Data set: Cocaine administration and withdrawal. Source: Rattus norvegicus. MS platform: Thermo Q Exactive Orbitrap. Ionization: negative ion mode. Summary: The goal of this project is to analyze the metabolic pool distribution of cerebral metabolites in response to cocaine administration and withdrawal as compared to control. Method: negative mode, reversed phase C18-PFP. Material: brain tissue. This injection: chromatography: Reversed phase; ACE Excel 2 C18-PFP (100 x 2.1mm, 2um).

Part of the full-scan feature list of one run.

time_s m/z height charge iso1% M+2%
39 288.9 3.5e4 - - -
39 330.0 3.4e4 - - -
39 682.0 3.4e4 - - -
39 757.1 3.2e4 - - -
39 448.9 3.2e4 - - -
39 589.8 3.1e4 - - -
39 513.4 3.0e4 - - -
39 344.6 3.0e4 - - -
39 812.1 3.0e4 - - -
39 451.1 2.9e4 - - -
39 458.0 2.9e4 1 41 -
39 893.8 2.7e4 - - -
39 880.5 2.6e4 1 58 -
39 894.6 2.6e4 - - -
39 680.8 2.5e4 - - -
39 205.0 2.5e4 - - -
39 679.1 2.4e4 1 64 -
39 848.9 2.4e4 - - -
39 914.9 2.4e4 - - -
39 429.0 2.3e4 - - -
39 806.7 2.3e4 1 69 -
39 917.7 2.3e4 - - -
39 723.9 2.3e4 - - -
39 857.8 2.2e4 - - -
39 869.0 2.2e4 - - -
39 673.0 2.2e4 - - -
39 818.9 2.2e4 1 76 -
39 932.9 2.2e4 - - -
39 407.9 2.2e4 - - -
39 650.3 2.1e4 - - -
39 472.0 2.1e4 - - -
39 535.9 2.1e4 - - -
39 873.0 2.1e4 1 89 -
39 296.0 2.1e4 - - -
39 838.7 2.0e4 - - -
39 668.0 2.0e4 - - -
39 453.1 2.0e4 - - -
39 602.9 2.0e4 - - -
39 540.0 2.0e4 - - -
39 532.8 1.9e4 1 55 -
39 687.8 1.9e4 - - -
39 825.7 1.9e4 - - -
39 153.1 1.9e4 - - -
39 726.9 1.9e4 - - -
39 722.8 1.9e4 - - -
39 571.9 1.8e4 - - -
39 716.7 1.8e4 - - -
39 943.4 1.8e4 - - -
39 850.9 1.8e4 - - -
39 661.9 1.8e4 - - -
39 600.7 1.8e4 - - -
39 435.1 1.7e4 - - -
39 291.1 1.7e4 - - -
39 528.0 1.7e4 - - -
39 726.0 1.7e4 - - -
39 798.3 1.7e4 - - -
39 830.9 1.7e4 - - -
39 831.9 1.6e4 - - -
39 768.8 1.6e4 - - -
39 491.9 1.6e4 - - -
39 568.9 1.6e4 - - -
39 634.9 1.6e4 - - -
39 563.7 1.5e4 - - -
39 956.9 1.5e4 - - -
39 774.6 1.5e4 - - -
39 520.8 1.5e4 - - -
39 272.9 1.4e4 - - -
39 207.0 1.4e4 - - -
39 415.0 1.4e4 - - -
39 844.9 1.3e4 - - -
39 495.1 1.3e4 - - -
39 766.3 1.2e4 - - -
39 964.2 1.2e4 - - -
39 560.1 1.2e4 - - -
39 907.8 1.1e4 - - -
40 402.0 4.0e4 - - -
40 208.0 3.7e4 - - -
40 388.9 3.7e4 - - -
40 252.0 3.7e4 - - -
40 431.9 3.6e4 - - -
40 504.7 3.4e4 - - -
40 535.0 3.2e4 - - -
40 284.1 3.2e4 - - -
40 473.7 3.2e4 - - -
40 311.1 3.1e4 - - -
40 770.7 2.9e4 1 52 -
40 772.6 2.6e4 1 70 -
40 320.0 2.5e4 - - -
40 704.9 2.5e4 - - -
40 820.9 2.5e4 - - -
40 879.5 2.4e4 - - -
40 764.0 2.3e4 - - -
40 926.0 2.3e4 - - -
40 823.0 2.3e4 - - -
40 523.9 2.2e4 - - -
40 835.0 2.2e4 - - -
40 797.7 2.2e4 - - -
40 690.7 2.2e4 - - -
40 803.4 2.1e4 - - -
40 510.9 2.1e4 - - -
40 817.6 2.1e4 - - -
40 871.2 2.1e4 - - -
40 751.7 2.1e4 - - -
40 646.0 2.1e4 - - -
40 902.8 2.1e4 1 87 -
40 611.9 2.0e4 - - -
40 695.2 2.0e4 - - -
40 671.9 2.0e4 - - -
40 623.0 2.0e4 - - -
40 689.9 2.0e4 - - -
40 630.9 1.9e4 - - -
40 785.6 1.9e4 - - -
40 841.2 1.9e4 - - -
40 801.7 1.9e4 - - -
40 904.8 1.9e4 - - -
40 784.0 1.8e4 - - -
40 433.9 1.8e4 - - -
40 500.8 1.8e4 - - -
40 577.8 1.8e4 - - -
40 127.1 1.8e4 - - -
40 567.8 1.8e4 - - -
40 701.0 1.8e4 - - -
40 633.9 1.8e4 - - -
40 664.8 1.8e4 - - -
40 965.8 1.8e4 1 84 -
40 691.6 1.7e4 - - -
40 769.9 1.7e4 - - -
40 968.1 1.7e4 - - -
40 572.9 1.6e4 - - -
40 531.9 1.6e4 - - -
40 482.0 1.6e4 - - -
40 742.0 1.6e4 - - -
40 612.9 1.6e4 - - -
40 456.0 1.5e4 - - -
40 511.8 1.5e4 - - -
40 480.8 1.4e4 - - -
40 891.3 1.4e4 - - -
40 200.2 1.4e4 - - -
40 485.0 1.3e4 - - -
40 426.0 1.3e4 - - -
40 760.1 1.3e4 - - -
40 999.4 1.3e4 - - -
40 699.9 1.3e4 - - -
40 487.1 1.3e4 - - -
40 814.8 1.2e4 - - -
40 935.2 1.2e4 - - -
40 501.6 1.1e4 - - -
40 827.7 1.1e4 - - -
40 991.0 1.0e4 - - -
40 399.9 3.0e4 - - -
40 370.0 3.0e4 - - -
40 393.1 2.9e4 - - -
40 862.3 2.9e4 - - -
40 415.9 2.7e4 - - -
40 405.8 2.7e4 - - -
40 971.8 2.5e4 - - -
40 749.9 2.5e4 - - -
40 902.2 2.4e4 - - -
40 566.9 2.4e4 - - -
40 856.8 2.4e4 - - -
40 851.9 2.4e4 - - -
40 364.1 2.3e4 - - -
40 598.0 2.3e4 - - -
40 848.0 2.2e4 - - -
40 946.2 2.2e4 - - -
40 786.6 2.2e4 - - -
40 790.2 2.2e4 - - -
40 711.8 2.1e4 - - -
40 977.9 2.1e4 - - -
40 444.9 2.0e4 - - -
40 793.0 2.0e4 - - -
40 223.1 1.9e4 - - -
40 649.9 1.9e4 - - -
40 861.2 1.9e4 - - -
40 549.9 1.9e4 - - -
40 256.2 1.8e4 - - -
40 788.7 1.8e4 - - -
40 508.0 1.8e4 - - -
40 659.9 1.7e4 - - -
40 696.1 1.7e4 - - -
40 460.9 1.7e4 - - -
40 506.9 1.7e4 - - -
40 897.0 1.6e4 - - -
40 673.8 1.6e4 1 68 -
40 439.9 1.5e4 - - -
40 655.7 1.5e4 - - -
40 479.0 1.4e4 - - -
40 854.9 1.4e4 - - -
40 385.9 1.3e4 - - -
40 583.4 1.3e4 - - -
40 663.2 1.3e4 - - -
40 407.0 1.2e4 - - -
40 558.9 1.2e4 - - -
40 737.2 1.1e4 - - -
40 560.9 1.1e4 - - -
41 411.0 4.2e4 - - -
41 387.0 3.7e4 - - -
41 270.0 3.0e4 - - -
41 363.0 2.5e4 - - -
41 594.4 2.5e4 - - -
41 269.0 2.5e4 - - -
41 202.9 2.3e4 - - -
41 908.8 2.2e4 - - -
41 516.9 2.1e4 - - -
41 978.7 2.1e4 - - -
41 408.9 2.1e4 - - -
41 148.1 1.9e4 - - -
41 609.8 1.8e4 - - -
41 980.4 1.7e4 - - -
41 915.7 1.7e4 - - -
41 709.9 1.7e4 - - -
41 423.9 1.7e4 - - -
41 753.9 1.6e4 - - -
41 538.9 1.6e4 - - -
41 493.0 1.6e4 - - -
41 614.1 1.5e4 - - -
41 837.4 1.5e4 - - -
41 522.0 1.4e4 - - -
41 805.6 1.4e4 - - -
41 253.2 1.4e4 - - -
41 600.1 1.4e4 - - -
41 614.9 1.4e4 - - -
41 800.0 1.2e4 - - -
41 616.8 1.2e4 - - -
41 106.1 1.2e4 - - -
41 596.9 1.0e4 - - -
41 339.9 4.1e4 - - -
41 116.1 3.7e4 - - -
41 201.0 3.7e4 - - -
41 130.1 3.6e4 - - -
41 441.9 2.9e4 - - -
41 285.0 2.8e4 - - -
41 321.1 2.7e4 - - -
41 996.5 2.4e4 - - -
41 159.0 2.0e4 - - -
41 927.6 1.9e4 - - -
41 338.1 1.9e4 - - -
41 433.0 1.9e4 - - -
41 380.1 1.9e4 - - -
41 216.1 1.9e4 - - -
41 628.8 1.8e4 - - -
41 371.0 1.7e4 - - -
41 970.9 1.6e4 - - -
41 785.0 1.6e4 - - -
41 277.2 1.5e4 - - -
41 719.5 1.4e4 - - -
41 231.1 1.4e4 - - -
41 177.1 1.0e4 - - -
42 225.0 2.5e4 - - -
42 250.2 2.3e4 - - -
42 381.9 2.3e4 - - -
42 151.1 2.3e4 - - -
42 103.0 2.2e4 - - -
42 323.9 2.1e4 - - -
42 396.3 2.0e4 - - -
42 232.1 1.9e4 - - -
42 410.1 1.9e4 - - -
42 228.1 1.8e4 - - -
42 226.1 1.4e4 - - -
42 242.1 1.0e4 - - -
42 862.9 9.2e3 - - -
42 350.2 3.5e4 - - -
42 391.9 1.9e4 - - -
42 195.1 1.7e4 - - -
42 194.1 1.5e4 - - -
42 257.1 1.2e4 - - -
42 349.1 3.3e4 - - -
42 379.0 3.1e4 - - -
42 375.0 3.1e4 - - -
42 189.0 2.9e4 - - -
42 354.0 2.5e4 - - -
42 547.0 1.5e4 - - -
42 717.1 1.2e4 - - -
42 910.7 7.5e3 - - -
43 543.9 3.7e4 - - -
43 707.8 2.9e4 - - -
43 692.4 2.6e4 - - -
43 698.8 2.5e4 1 34 -
43 676.1 2.4e4 - - -
43 888.7 2.2e4 - - -
43 302.2 2.0e4 - - -
43 715.8 1.7e4 - - -
43 710.9 1.0e4 - - -
43 676.9 3.2e4 - - -
43 708.9 2.9e4 - - -
43 714.7 2.0e4 - - -
43 524.6 2.0e4 - - -
43 882.7 1.9e4 - - -
43 97.0 1.1e4 - - -
43 138.1 5.7e3 - - -
43 321.9 3.2e4 - - -
43 844.4 2.7e4 - - -
44 183.1 4.1e4 - - -
44 328.1 1.6e4 - - -
44 227.3 6.1e3 - - -
44 264.1 1.5e4 - - -
44 857.1 1.3e4 - - -
44 523.1 1.0e4 - - -
44 490.9 8.9e3 - - -
44 850.5 8.7e3 - - -
44 838.2 7.9e3 - - -
44 861.0 6.6e3 1 42 -
44 690.0 5.6e3 - - -
45 280.9 3.5e4 - - -
45 323.1 2.7e4 - - -
45 263.1 2.0e4 - - -
45 99.0 7.3e3 - - -
45 780.8 6.2e3 - - -
45 697.1 2.1e4 - - -
45 291.1 2.1e4 - - -
45 721.0 1.4e4 - - -
45 953.9 1.2e4 1 25 -
45 612.0 1.1e4 - - -
45 889.0 7.2e3 1 63 -
45 326.2 6.9e3 - - -
45 682.3 4.0e4 - - -
45 561.9 2.3e4 1 22 -
45 456.0 2.2e4 - - -
45 355.2 2.1e4 - - -
45 439.2 1.8e4 1 25 -
45 283.1 1.6e4 1 13 -
45 247.1 1.6e4 - - -
45 696.2 1.4e4 - - -
45 785.9 1.4e4 1 50 28
45 188.1 9.8e3 - - -
45 363.1 7.6e3 - - -
45 366.2 6.9e3 - - -
45 707.1 6.9e3 - - -
45 219.2 5.5e3 - - -
46 386.9 3.6e4 - - -
46 375.1 1.5e4 - - -
46 195.1 8.9e3 - - -
46 362.1 7.9e3 - - -
46 220.0 6.8e3 - - -
46 378.3 5.9e3 - - -
46 158.1 3.8e4 - - -
46 485.0 2.1e4 1 25 -
46 538.2 9.4e3 - - -
46 567.1 7.8e3 1 33 -
46 241.2 5.7e3 - - -
47 658.1 3.2e4 1 35 13
47 233.2 1.6e4 1 19 20
47 159.1 1.2e4 - - -
47 729.1 6.0e3 1 39 -
47 365.1 2.4e4 - - -
47 144.1 2.1e4 - - -
47 443.0 1.2e4 - - -
47 527.1 7.8e3 - - -
47 820.0 6.1e3 1 65 -
48 372.1 1.8e4 1 36 -
48 648.1 1.4e4 1 50 23
48 448.2 1.3e4 1 37 20
48 374.1 7.9e3 - - -
48 756.8 3.3e4 1 29 10
48 251.2 3.1e4 - - -
48 278.1 2.0e4 - - -
48 259.2 1.7e4 1 19 -
48 351.1 1.6e4 1 14 -
48 528.1 1.1e4 - - -
48 605.1 1.1e4 - - -
48 242.2 1.0e4 - - -
48 160.1 9.0e3 - - -
48 545.1 8.3e3 - - -
48 196.1 8.1e3 - - -
48 274.2 7.9e3 - - -
48 113.0 7.8e3 - - -
48 414.1 7.7e3 1 35 -
48 398.2 7.4e3 - - -
48 479.0 7.2e3 1 32 -
48 529.1 6.9e3 - - -
48 706.0 6.7e3 - - -
48 240.2 6.7e3 - - -
48 442.4 6.1e3 - - -
48 464.2 5.9e3 1 47 -
49 239.2 1.6e4 - - -
49 299.1 1.4e4 1 27 13
49 267.1 8.5e3 - - -
49 597.2 7.1e3 - - -
49 275.1 7.1e3 - - -
49 469.3 6.8e3 - - -
49 625.7 6.5e3 - - -
49 302.2 6.4e3 - - -
49 691.2 5.8e3 - - -
49 546.2 5.5e3 - - -
49 262.2 9.1e3 - - -
49 216.1 7.3e3 - - -
49 296.2 6.8e3 - - -
49 435.1 6.6e3 1 46 -
49 517.7 5.9e3 - - -
49 165.1 5.6e3 - - -
49 470.0 5.6e3 - - -
49 335.2 2.5e4 - - -
49 484.9 1.9e4 - - -
50 839.1 9.9e3 1 49 13
50 760.1 6.5e3 1 26 23
50 85.0 5.9e3 - - -
50 425.0 3.0e4 - - -
50 256.2 1.9e4 1 20 -
50 601.2 1.6e4 1 23 13
50 194.1 7.2e3 - - -
